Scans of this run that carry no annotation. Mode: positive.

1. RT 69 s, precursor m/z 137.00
80.70	85
83.21	79
90.48	198
90.98	74
91.06	78
97.62	71
97.99	207
99.49	243
99.51	74
107.00	999
108.02	79
108.49	233
109.00	69
110.51	85
110.96	68
116.01	718
116.93	99
117.50	103
118.51	139
127.51	116
131.50	139
134.94	95

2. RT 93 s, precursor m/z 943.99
244.94	32
295.06	31
471.48	29
483.76	27
715.16	29
751.66	32
756.18	26
762.44	31
784.65	29
787.95	27
791.73	27
803.88	29
808.08	27
828.18	29
850.13	29
870.27	47
881.28	47
882.09	50
893.21	33
913.04	26
943.83	32
943.99	999

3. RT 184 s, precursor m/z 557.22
81.30	95
155.07	130
173.09	94
174.09	101
189.07	92
201.17	97
213.02	90
213.07	151
293.85	87
341.13	108
367.14	87
387.14	85
436.10	90
438.57	114
481.23	87
513.09	85
528.49	172
528.99	87
529.51	88
540.17	90
555.25	90
557.22	999

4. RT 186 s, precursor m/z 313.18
93.86	104
189.02	104
199.15	108
227.17	118
235.13	167
247.09	173
252.12	147
255.09	104
255.62	106
260.04	122
260.96	118
261.06	108
269.15	138
276.13	110
278.26	108
283.08	108
290.90	114
311.19	193
311.25	195
312.93	118
313.10	277
313.18	999

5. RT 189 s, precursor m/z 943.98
268.14	84
302.17	83
340.12	117
376.24	95
383.06	83
390.20	79
407.06	86
413.24	83
458.27	84
464.86	93
510.27	84
572.93	102
601.26	93
703.90	81
704.89	102
760.11	84
785.42	86
814.01	119
836.30	81
898.38	83
920.98	110
943.99	999

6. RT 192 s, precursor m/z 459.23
121.10	86
129.07	100
162.10	85
218.60	80
220.10	77
255.17	115
373.71	73
391.21	95
397.20	107
400.25	411
401.25	163
405.14	77
415.13	80
426.23	75
426.59	78
435.17	71
438.24	89
441.12	78
456.20	114
456.24	126
457.21	166
459.23	999

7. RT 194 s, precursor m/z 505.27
98.16	61
107.88	59
211.12	59
243.14	174
260.15	60
268.13	95
269.11	102
285.14	93
296.17	59
323.15	117
371.07	58
384.67	58
423.48	65
427.26	63
457.25	104
471.51	68
487.26	96
488.27	65
488.93	62
489.27	70
503.26	319
505.28	999

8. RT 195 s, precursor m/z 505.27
92.77	48
155.09	51
219.12	50
243.13	129
257.09	97
263.13	60
268.13	71
295.18	54
319.24	49
323.14	151
324.15	57
405.23	77
420.23	48
426.82	48
457.26	99
458.25	55
488.27	113
503.26	185
503.31	71
505.05	80
505.12	67
505.28	999

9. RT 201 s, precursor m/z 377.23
161.10	66
166.07	62
167.08	66
185.14	82
200.06	70
201.09	61
201.93	70
217.12	61
217.96	62
225.56	81
229.17	83
234.11	75
251.59	78
263.14	65
317.61	74
331.05	59
331.20	67
357.06	73
357.21	59
375.21	187
377.09	70
377.23	999

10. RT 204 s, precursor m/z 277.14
109.10	66
133.03	77
137.03	64
156.04	77
162.97	116
188.16	70
192.94	62
196.91	66
206.10	69
206.62	64
207.10	63
216.94	90
223.44	64
227.09	69
234.95	98
236.10	73
237.11	62
238.94	66
242.92	70
247.62	68
269.05	63
277.14	999

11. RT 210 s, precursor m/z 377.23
84.71	53
139.07	56
173.09	38
180.87	43
195.08	36
231.15	43
246.56	37
257.14	36
278.90	41
290.62	41
292.56	40
294.12	36
306.70	43
318.08	38
335.91	50
352.03	38
355.15	38
355.63	40
374.22	43
375.17	47
375.22	63
377.23	999

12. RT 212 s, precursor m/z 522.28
48.08	119
166.55	101
200.96	117
202.12	101
219.14	106
224.88	154
250.91	93
266.86	130
308.32	115
332.86	108
378.85	95
393.14	112
424.09	93
446.88	97
451.49	130
478.27	101
489.19	110
498.49	181
502.26	97
519.31	97
520.26	106
522.28	999

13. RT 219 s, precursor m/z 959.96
176.03	68
505.31	79
522.29	74
575.30	76
579.10	71
595.73	84
596.47	71
627.05	77
766.10	84
766.93	91
771.91	68
795.23	74
813.63	87
826.81	79
836.42	69
840.22	69
857.76	74
884.71	69
905.47	97
917.13	77
939.52	81
959.97	999

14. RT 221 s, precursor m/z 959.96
133.98	77
254.14	74
267.18	98
387.09	78
503.16	77
523.29	67
686.88	67
715.38	66
718.15	71
757.80	81
795.70	66
801.21	75
829.61	72
842.96	66
855.54	71
869.18	66
890.49	67
914.39	67
941.46	67
943.99	67
959.85	78
959.97	999

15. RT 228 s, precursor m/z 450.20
48.62	86
70.29	82
143.09	76
155.09	73
231.17	77
231.59	73
232.05	76
235.11	73
239.11	86
271.10	76
303.23	79
304.23	91
332.88	76
341.24	89
345.14	82
349.17	76
352.69	79
403.24	88
422.23	82
447.29	205
448.58	80
450.20	999

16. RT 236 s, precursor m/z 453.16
73.48	42
119.09	42
145.11	43
165.09	51
193.09	42
197.13	71
279.26	43
283.15	45
284.18	48
310.05	52
322.21	98
322.27	46
323.22	48
327.86	47
372.20	45
373.21	60
408.87	48
413.92	48
418.66	51
450.19	47
450.73	45
453.17	999

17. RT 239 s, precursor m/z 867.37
398.79	41
437.20	68
438.19	58
438.74	52
452.11	41
453.17	999
454.17	273
455.16	207

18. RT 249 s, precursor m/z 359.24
105.77	22
132.11	23
133.06	25
140.06	23
146.60	25
158.96	22
175.11	23
207.88	22
252.17	21
261.15	24
273.13	23
279.19	29
290.92	21
297.03	25
310.91	26
321.67	21
336.74	23
338.92	25
340.47	22
357.24	23
358.95	21
359.24	999

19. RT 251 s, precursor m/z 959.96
135.05	64
160.12	84
369.21	77
437.20	62
493.84	78
637.74	89
683.31	64
691.64	105
713.39	87
722.97	80
734.67	64
738.37	91
792.82	78
801.90	84
827.43	69
846.79	64
880.67	96
889.21	64
892.32	78
911.25	73
940.99	118
959.96	999

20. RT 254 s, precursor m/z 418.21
119.08	63
133.06	34
174.14	32
191.90	34
221.05	32
264.25	36
274.12	37
301.61	36
303.15	34
316.64	36
318.12	83
322.83	39
339.29	35
340.87	39
345.68	32
346.89	38
349.87	37
362.73	37
390.37	34
403.29	34
415.19	42
418.21	999

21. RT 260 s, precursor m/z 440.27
145.02	84
199.04	86
208.11	99
220.94	89
283.15	84
311.87	78
325.10	89
326.43	94
328.91	91
339.25	86
345.91	102
349.13	76
362.25	81
362.86	79
368.88	83
382.25	76
410.27	96
437.19	183
437.33	92
437.87	89
438.19	114
440.28	999

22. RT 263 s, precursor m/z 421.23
135.41	57
145.07	53
149.02	47
167.04	45
187.15	50
219.10	47
221.10	47
222.91	47
226.95	52
267.13	49
267.84	54
271.44	54
275.17	47
278.95	55
282.90	49
288.91	90
337.12	54
363.29	68
383.97	48
419.26	62
419.33	58
421.23	999

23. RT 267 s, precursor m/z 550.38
91.06	104
132.98	102
305.13	102
407.92	117
427.22	106
432.87	106
434.19	115
453.96	102
480.85	104
490.27	115
506.81	122
508.01	99
508.98	119
509.48	115
526.00	106
527.98	190
528.35	99
529.52	133
535.43	104
545.54	110
545.94	104
550.38	999

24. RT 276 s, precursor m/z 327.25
55.41	73
81.72	89
101.01	77
123.12	89
155.10	71
212.62	71
232.94	95
247.16	71
249.11	70
255.96	71
279.16	77
280.91	85
281.92	73
285.28	130
286.27	82
294.28	89
298.18	70
299.97	90
305.06	82
325.24	120
327.19	70
327.25	999

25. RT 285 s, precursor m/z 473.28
77.36	37
111.21	40
243.18	36
249.15	39
278.89	37
322.45	40
337.66	37
360.89	36
369.88	39
385.27	68
390.97	53
397.91	80
402.19	38
402.55	37
404.10	42
412.25	43
420.62	47
422.96	39
424.83	40
430.04	42
473.21	39
473.29	999

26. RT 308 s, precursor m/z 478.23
228.01	28
251.01	26
333.15	27
333.90	29
344.95	27
359.22	64
360.23	26
366.53	28
367.92	27
384.91	27
398.91	26
411.96	32
412.85	28
415.69	28
419.58	29
429.04	26
444.78	27
452.74	32
475.31	39
476.25	36
476.30	27
478.23	999

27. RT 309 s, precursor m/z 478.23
167.08	10
295.84	13
335.39	11
356.89	12
363.90	12
367.85	12
368.84	11
372.84	12
372.90	11
375.03	12
384.54	11
400.18	11
406.22	11
417.85	11
427.85	11
470.25	11
475.29	13
476.23	11
478.03	11
478.23	999
478.49	14
478.57	11

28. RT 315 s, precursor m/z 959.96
123.12	31
217.11	35
348.19	34
517.33	34
627.48	36
677.87	30
693.37	33
744.22	29
755.73	32
769.72	32
800.23	31
838.63	29
845.66	31
851.26	29
854.15	34
874.78	32
875.66	31
915.74	35
941.48	36
957.99	74
959.97	999
960.20	30

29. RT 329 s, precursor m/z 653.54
122.98	65
125.90	65
209.09	66
226.95	72
263.13	60
284.11	55
303.05	54
311.13	58
336.26	57
338.23	239
338.27	999
339.24	57
339.27	263
450.84	66
464.29	73
465.75	73
494.95	77
513.54	57
557.76	62
558.67	54
593.87	64
653.36	60

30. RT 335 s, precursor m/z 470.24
108.09	64
110.33	64
146.06	72
153.06	101
223.15	67
235.13	77
265.12	74
317.21	169
355.90	65
370.88	70
376.25	306
378.25	74
386.87	66
390.21	111
397.19	144
398.19	200
408.23	115
409.20	99
416.59	74
438.40	70
447.92	75
470.24	999

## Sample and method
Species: Cyanobacteria
MS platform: maXis
Preparation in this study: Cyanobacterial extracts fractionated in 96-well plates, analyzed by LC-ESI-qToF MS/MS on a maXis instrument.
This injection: method: LC-ESI-qToF MS/MS, maXis
Study: Cyanobacteria
